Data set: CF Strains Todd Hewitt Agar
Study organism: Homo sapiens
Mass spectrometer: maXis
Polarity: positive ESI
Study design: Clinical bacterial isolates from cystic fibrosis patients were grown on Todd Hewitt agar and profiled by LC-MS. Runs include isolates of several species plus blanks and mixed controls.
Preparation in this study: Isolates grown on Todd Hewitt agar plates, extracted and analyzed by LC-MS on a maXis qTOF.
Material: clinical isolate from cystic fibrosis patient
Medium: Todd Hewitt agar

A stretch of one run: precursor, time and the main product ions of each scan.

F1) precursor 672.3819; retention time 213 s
mass = [441.2565, 312.1927, 251.1499, 241.1561, 230.1572, 229.1567, 214.1253, 213.1238, 212.1037, 183.1465]
rel_int = [266, 184, 197, 163, 237, 451, 208, 999, 208, 160]

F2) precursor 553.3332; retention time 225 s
mass = [439.1939, 360.1915, 327.2084, 326.2088, 276.1039, 229.1549, 213.1205, 201.1247, 200.1428, 155.1178]
rel_int = [222, 211, 340, 999, 259, 556, 177, 193, 210, 156]

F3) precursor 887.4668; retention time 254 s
mass = [887.4639, 773.4047, 627.3576, 480.2820, 408.1985, 383.2236, 366.2205, 365.2254, 245.1371, 211.1425]
rel_int = [999, 164, 157, 340, 184, 164, 159, 250, 213, 179]

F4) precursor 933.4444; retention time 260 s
mass = [933.4474, 929.4509, 656.3337, 629.1802, 484.2929, 374.2144, 353.1086, 343.1683, 332.9962, 205.0921]
rel_int = [999, 173, 147, 124, 129, 120, 166, 122, 127, 161]

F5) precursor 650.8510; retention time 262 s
mass = [609.3323, 594.3270, 489.1433, 431.7259, 354.6717, 348.1577, 239.1043, 230.1127, 201.1245, 173.1225]
rel_int = [296, 243, 174, 167, 195, 160, 165, 999, 195, 167]

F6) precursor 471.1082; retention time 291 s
mass = [305.1283, 296.1632, 255.9789, 248.0519, 247.0482, 223.9698, 216.1319, 210.2203, 132.1193, 73.9879]
rel_int = [63, 49, 46, 161, 999, 49, 51, 123, 46, 48]

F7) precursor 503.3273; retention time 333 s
mass = [438.3434, 385.8829, 344.0932, 324.2608, 260.1635, 260.1302, 245.1721, 244.2249, 244.1691, 227.0864]
rel_int = [58, 65, 63, 81, 599, 61, 205, 63, 999, 64]

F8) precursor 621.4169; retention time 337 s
mass = [621.4190, 539.9799, 523.5281, 470.9119, 456.9324, 414.1228, 334.9104, 249.9839, 237.1072, 169.0144]
rel_int = [999, 131, 137, 125, 129, 154, 152, 148, 139, 133]

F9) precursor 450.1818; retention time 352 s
mass = [447.2914, 353.1497, 322.9878, 297.1287, 277.1682, 276.1616, 262.0480, 134.0663, 133.0670, 70.8768]
rel_int = [518, 475, 450, 674, 999, 580, 443, 562, 893, 506]

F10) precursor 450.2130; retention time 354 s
mass = [322.9094, 302.0285, 299.2606, 277.1650, 276.1589, 175.0653, 141.0747, 138.1294, 135.0834, 133.0685]
rel_int = [111, 110, 120, 178, 999, 168, 137, 101, 115, 122]

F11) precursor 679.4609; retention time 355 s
mass = [679.4654, 600.0225, 535.9468, 414.0712, 348.1583, 215.9861, 181.0934, 175.1348, 161.0224, 86.1017]
rel_int = [999, 115, 115, 110, 98, 132, 110, 98, 99, 115]

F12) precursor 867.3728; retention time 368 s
mass = [592.3622, 456.1669, 455.1698, 454.1720, 453.1677, 438.1965, 437.1970, 384.9347, 115.0383]
rel_int = [22, 28, 129, 257, 999, 21, 41, 22, 23]

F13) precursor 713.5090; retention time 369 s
mass = [577.5109, 437.1909, 300.3100, 299.3048, 283.2805, 282.2799, 247.2384, 245.2357, 227.0745, 115.0447]
rel_int = [107, 150, 181, 999, 115, 208, 84, 83, 99, 92]

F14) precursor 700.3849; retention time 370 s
mass = [529.1467, 438.2004, 437.1947, 394.0715, 287.2202, 287.1826, 286.1799, 213.1261, 153.1198, 130.0321]
rel_int = [100, 86, 237, 77, 74, 167, 999, 88, 73, 80]

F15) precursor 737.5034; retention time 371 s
mass = [737.4975, 645.0208, 524.8120, 438.2031, 437.1989, 323.3020, 247.0715, 185.1308, 155.0942, 100.0816]
rel_int = [999, 132, 145, 155, 420, 492, 143, 145, 151, 155]

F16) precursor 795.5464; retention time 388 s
mass = [795.5387, 793.0485, 659.5982, 614.9565, 568.8641, 494.9163, 449.9911, 448.6721, 437.1962, 135.0096]
rel_int = [999, 116, 172, 120, 124, 141, 141, 120, 116, 139]

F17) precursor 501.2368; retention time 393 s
mass = [411.2104, 410.1898, 409.1927, 358.1509, 353.2432, 353.1632, 336.1743, 336.1451, 335.1527, 311.9583]
rel_int = [132, 134, 369, 165, 120, 999, 124, 209, 321, 120]

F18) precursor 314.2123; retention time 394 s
mass = [314.2100, 224.1006, 188.0744, 184.0747, 183.0700, 175.0629, 172.0770, 162.0564, 160.0750, 159.0696]
rel_int = [229, 156, 154, 405, 268, 240, 326, 257, 204, 999]

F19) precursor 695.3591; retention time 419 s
mass = [695.3606, 567.1757, 552.5012, 551.4998, 526.2309, 525.3040, 525.2275, 385.2423, 161.0042, 123.1196]
rel_int = [268, 145, 164, 402, 452, 134, 999, 138, 128, 128]

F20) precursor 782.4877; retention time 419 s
mass = [692.3517, 691.3424, 690.3491, 689.3428, 561.2858, 537.2227, 525.2348, 278.1658, 201.0831, 132.1015]
rel_int = [187, 296, 420, 691, 187, 401, 180, 308, 219, 999]

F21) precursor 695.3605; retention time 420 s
mass = [695.3560, 553.4966, 552.5078, 551.5013, 526.2287, 525.3124, 525.2266, 239.2393, 191.0548, 151.0065]
rel_int = [242, 160, 290, 254, 272, 126, 999, 112, 110, 114]

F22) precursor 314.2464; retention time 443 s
mass = [314.2503, 225.0446, 216.1080, 186.0946, 172.0746, 167.0403, 159.0680, 137.0191, 136.8795, 118.0640]
rel_int = [999, 133, 152, 142, 115, 115, 319, 150, 115, 140]

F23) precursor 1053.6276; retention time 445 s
mass = [561.2853, 551.3088, 550.3042, 549.3009, 546.2783, 544.3015, 543.2850, 529.0497, 379.1683, 338.8283]
rel_int = [52, 91, 271, 999, 62, 70, 81, 56, 131, 55]

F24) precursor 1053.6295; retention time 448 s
mass = [962.2268, 550.3031, 549.2984, 538.8536, 535.4764, 527.3177, 469.2226, 433.2596, 301.1444, 171.0649]
rel_int = [84, 463, 999, 86, 84, 143, 101, 87, 98, 90]

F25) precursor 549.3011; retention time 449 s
mass = [549.2975, 547.3412, 381.1727, 380.1755, 379.1702, 351.1403, 257.2209, 234.1160, 233.1126, 104.9921]
rel_int = [122, 75, 79, 169, 999, 131, 72, 69, 377, 85]

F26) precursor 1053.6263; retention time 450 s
mass = [903.5613, 902.5687, 563.2587, 550.3749, 550.3066, 549.3036, 527.3276, 379.1654, 234.0015, 175.0347]
rel_int = [152, 127, 120, 152, 486, 999, 129, 228, 116, 116]

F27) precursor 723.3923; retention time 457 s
mass = [723.3942, 579.5203, 578.5247, 553.2531, 527.2350, 526.2308, 525.2285, 524.2468, 476.1547, 251.0536]
rel_int = [547, 240, 165, 514, 212, 269, 999, 146, 157, 170]

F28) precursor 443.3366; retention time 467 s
mass = [443.3369, 440.4044, 343.2310, 340.9478, 307.1353, 306.0180, 270.1876, 213.9631, 154.0833, 151.0705]
rel_int = [999, 122, 113, 131, 126, 153, 113, 109, 159, 118]

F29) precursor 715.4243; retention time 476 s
mass = [715.4249, 577.5204, 575.5047, 574.4780, 573.4832, 308.3104, 288.9177, 239.2379, 195.1600, 175.0320]
rel_int = [224, 999, 164, 134, 171, 148, 142, 230, 138, 136]

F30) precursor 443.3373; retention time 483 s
mass = [443.3320, 340.2331, 288.1485, 280.9490, 242.8543, 212.0052, 195.0994, 193.1219, 147.1240, 131.0865]
rel_int = [999, 101, 155, 114, 93, 103, 138, 112, 116, 97]

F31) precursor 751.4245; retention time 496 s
mass = [751.4235, 694.7251, 581.2869, 554.2620, 553.2615, 349.2385, 250.0095, 235.1160, 145.0215, 76.8728]
rel_int = [310, 145, 163, 212, 999, 158, 137, 178, 137, 147]

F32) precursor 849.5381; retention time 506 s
mass = [520.2701, 519.3291, 519.2610, 515.3188, 371.1595, 353.2651, 350.2595, 334.0271, 272.9293, 137.1311]
rel_int = [283, 119, 999, 74, 73, 281, 77, 74, 74, 84]

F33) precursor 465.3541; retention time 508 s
mass = [465.3541, 450.1963, 369.3541, 368.3542, 366.4138, 353.2213, 311.2955, 239.1482, 185.9591, 136.0529]
rel_int = [999, 125, 135, 221, 84, 106, 205, 95, 76, 113]

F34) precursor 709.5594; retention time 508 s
mass = [465.3602, 381.2938, 381.2339, 380.2828, 379.2829, 355.2743, 354.2701, 353.2646, 184.0758, 115.8904]
rel_int = [104, 152, 90, 258, 894, 126, 275, 999, 90, 98]

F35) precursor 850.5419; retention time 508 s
mass = [521.4012, 521.2635, 520.2621, 519.2590, 465.3569, 407.2433, 353.2654, 321.1251, 255.1141, 243.0796]
rel_int = [140, 196, 389, 999, 170, 135, 226, 126, 149, 128]

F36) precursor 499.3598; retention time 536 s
mass = [499.3613, 496.3141, 461.3201, 329.3604, 301.1342, 284.3003, 243.1481, 243.1171, 205.0921, 149.0104]
rel_int = [999, 122, 111, 154, 107, 120, 131, 118, 114, 129]

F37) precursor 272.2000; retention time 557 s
mass = [186.0595, 175.0663, 174.0233, 172.0784, 165.0731, 159.0679, 155.9990, 147.0678, 133.0485, 121.9467]
rel_int = [147, 999, 172, 329, 159, 400, 182, 293, 162, 268]

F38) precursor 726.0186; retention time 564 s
mass = [687.4360, 686.4366, 685.4381, 684.9463, 541.9418, 273.1894, 244.1650, 233.1772, 216.1557, 186.1259]
rel_int = [152, 739, 999, 84, 84, 159, 80, 114, 81, 87]

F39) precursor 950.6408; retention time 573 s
mass = [590.8782, 290.1763, 289.1960, 288.2821, 288.1968, 287.1861, 286.1814, 260.9327, 237.0280, 62.8868]
rel_int = [47, 51, 345, 48, 999, 191, 423, 46, 53, 65]

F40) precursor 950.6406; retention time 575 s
mass = [685.4510, 290.2034, 289.2021, 288.8909, 288.1981, 287.1751, 286.1772, 284.1732, 255.0005, 168.1758]
rel_int = [97, 159, 235, 123, 999, 143, 345, 89, 100, 92]

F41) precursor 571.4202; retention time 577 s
mass = [571.4193, 569.7650, 568.3755, 438.2899, 389.1668, 371.1601, 347.1426, 279.1887, 112.1233, 85.0645]
rel_int = [999, 60, 63, 59, 72, 110, 77, 60, 60, 81]

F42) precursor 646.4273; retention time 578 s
mass = [646.4286, 586.4039, 474.2839, 280.1518, 234.1478, 200.1245, 183.0995, 177.0972, 170.1223, 165.0680]
rel_int = [999, 158, 197, 225, 247, 138, 166, 130, 136, 150]

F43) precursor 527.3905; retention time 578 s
mass = [527.3920, 507.8502, 501.8337, 489.3409, 382.3256, 371.9678, 359.0879, 339.2902, 161.1405, 157.0809]
rel_int = [999, 81, 91, 84, 86, 88, 78, 78, 92, 84]

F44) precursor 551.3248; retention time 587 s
mass = [551.3228, 413.2743, 391.2820, 382.2552, 381.2628, 363.2588, 272.2010, 267.0370, 236.1198, 218.1738]
rel_int = [999, 131, 185, 168, 189, 160, 189, 135, 137, 154]

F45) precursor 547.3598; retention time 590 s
mass = [545.3592, 469.3522, 414.2659, 413.2646, 326.1575, 305.2500, 305.1388, 301.1418, 158.0818, 157.0835]
rel_int = [133, 118, 136, 999, 150, 112, 97, 285, 119, 771]

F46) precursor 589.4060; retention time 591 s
mass = [551.3194, 430.2900, 417.3173, 413.2619, 297.2319, 296.2214, 245.1548, 200.1337, 199.1308, 189.0190]
rel_int = [110, 107, 98, 97, 107, 114, 91, 219, 999, 106]

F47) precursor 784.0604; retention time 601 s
mass = [291.2201, 273.1858, 244.1640, 233.1825, 229.1463, 215.1435, 186.1217, 175.1311, 157.1029, 117.0924]
rel_int = [422, 686, 363, 518, 554, 736, 999, 363, 377, 759]

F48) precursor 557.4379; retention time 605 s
mass = [557.4412, 466.2780, 389.3431, 307.1110, 226.9489, 184.8892, 177.1080, 171.1407, 162.9070, 54.9610]
rel_int = [999, 67, 69, 66, 113, 68, 72, 65, 71, 77]

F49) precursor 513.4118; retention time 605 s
mass = [513.4130, 469.3523, 430.2365, 326.6891, 250.1446, 249.2399, 239.1352, 226.8800, 212.1178, 181.9476]
rel_int = [999, 66, 59, 63, 71, 59, 59, 67, 69, 67]

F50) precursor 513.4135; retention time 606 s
mass = [513.4135, 510.3143, 467.3655, 406.2691, 393.3353, 363.8436, 276.1580, 243.9429, 223.1410, 102.0905]
rel_int = [999, 40, 37, 38, 40, 40, 39, 45, 44, 38]

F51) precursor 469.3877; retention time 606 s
mass = [469.3892, 426.3002, 419.9579, 418.8668, 411.3577, 402.3040, 392.3660, 211.0338, 162.0496, 116.0535]
rel_int = [999, 48, 51, 51, 52, 60, 52, 47, 52, 51]

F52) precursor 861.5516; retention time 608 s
mass = [638.2911, 637.2919, 619.2922, 581.2356, 563.2281, 528.3068, 527.3029, 471.2411, 416.1756, 415.1787]
rel_int = [264, 410, 373, 348, 243, 503, 999, 589, 348, 803]

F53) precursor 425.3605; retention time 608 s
mass = [425.3589, 419.5011, 398.3855, 371.1600, 313.2344, 278.0836, 225.1377, 161.9975, 155.1562, 98.9691]
rel_int = [999, 102, 121, 117, 121, 117, 130, 121, 111, 109]

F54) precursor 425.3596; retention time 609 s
mass = [425.3597, 423.1637, 422.2120, 337.1220, 296.8301, 189.0924, 188.0305, 175.2184, 175.0367, 95.0958]
rel_int = [999, 50, 50, 58, 45, 52, 58, 64, 64, 45]

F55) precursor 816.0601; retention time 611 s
mass = [816.0633, 482.9151, 437.3778, 237.1070, 234.1897, 233.1769, 216.9214, 186.1261, 157.1257, 117.0892]
rel_int = [999, 177, 155, 170, 175, 282, 198, 155, 258, 241]

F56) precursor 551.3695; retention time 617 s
mass = [449.9618, 410.4187, 364.9782, 288.0944, 218.0685, 187.1246, 186.1279, 176.0596, 166.0892, 134.1173]
rel_int = [821, 999, 863, 889, 807, 848, 821, 917, 986, 780]

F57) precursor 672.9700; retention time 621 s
mass = [670.9452, 669.4225, 630.3794, 371.2336, 342.7632, 256.1601, 215.1655, 157.1252, 117.0942, 87.0448]
rel_int = [692, 826, 903, 663, 596, 615, 577, 778, 999, 596]

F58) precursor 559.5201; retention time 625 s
mass = [559.5211, 557.4413, 515.3215, 441.2961, 319.9232, 308.2935, 291.2307, 158.9664, 158.1296, 59.0702]
rel_int = [999, 201, 241, 106, 133, 110, 106, 135, 138, 102]

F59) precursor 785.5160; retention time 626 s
mass = [785.5182, 783.5404, 783.0469, 284.8097, 229.1462, 203.1277, 200.1203, 145.0848, 117.0943, 87.0461]
rel_int = [999, 192, 183, 218, 187, 521, 218, 198, 164, 395]

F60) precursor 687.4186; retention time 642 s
mass = [687.4187, 685.4370, 618.5146, 617.5110, 539.8577, 261.1808, 230.2467, 216.9349, 200.8616, 176.0749]
rel_int = [999, 463, 181, 261, 155, 144, 132, 132, 138, 148]
